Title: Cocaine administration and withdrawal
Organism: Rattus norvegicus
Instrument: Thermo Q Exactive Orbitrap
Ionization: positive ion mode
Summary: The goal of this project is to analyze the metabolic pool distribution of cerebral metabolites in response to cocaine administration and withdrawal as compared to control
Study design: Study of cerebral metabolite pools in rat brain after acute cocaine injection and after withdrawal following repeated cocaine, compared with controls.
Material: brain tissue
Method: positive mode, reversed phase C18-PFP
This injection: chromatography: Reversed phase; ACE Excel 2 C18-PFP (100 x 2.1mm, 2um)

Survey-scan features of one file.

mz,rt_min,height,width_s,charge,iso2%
471.1,4.56,4.2e4,3,-,-
900.2,4.56,3.8e4,3,1,-
889.7,4.56,1.1e5,3,1,-
591.4,4.56,6.5e4,2,-,-
586.6,4.56,5.3e4,3,1,-
590.6,4.56,4.7e4,2,-,-
582.3,4.56,4.1e4,3,-,-
900.9,4.56,4.0e4,3,-,-
910.1,4.56,3.9e4,2,-,-
479.8,4.56,3.9e4,2,-,-
907.3,4.56,3.6e4,3,-,-
897.9,4.56,3.4e4,3,-,-
448.2,4.56,3.3e4,3,-,-
340.3,4.56,3.3e4,3,-,-
606.0,4.57,1.4e5,2,-,-
833.8,4.57,6.9e4,3,1,-
822.6,4.57,5.7e4,3,-,-
489.5,4.57,5.2e4,2,-,-
926.7,4.57,5.0e4,2,-,-
902.5,4.57,4.8e4,4,-,-
593.3,4.57,4.5e4,3,-,-
597.6,4.57,4.4e4,2,-,-
827.5,4.58,1.1e5,2,-,-
822.0,4.58,8.5e4,4,-,-
833.1,4.58,8.3e4,2,-,-
488.5,4.58,8.0e4,2,-,-
408.3,4.58,6.6e4,2,1,19
607.5,4.58,5.1e4,2,-,-
601.7,4.58,4.9e4,2,-,-
816.6,4.58,4.6e4,3,-,-
829.4,4.58,4.0e4,3,-,-
619.8,4.58,3.9e4,4,-,-
802.1,4.58,3.9e4,2,-,-
493.5,4.58,3.3e4,3,-,-
497.3,4.58,7.4e4,2,-,-
612.9,4.58,5.0e4,3,1,-
211.1,4.58,4.6e4,7,-,-
608.4,4.58,4.5e4,2,-,-
604.1,4.58,4.0e4,2,-,-
485.1,4.58,3.1e4,3,-,-
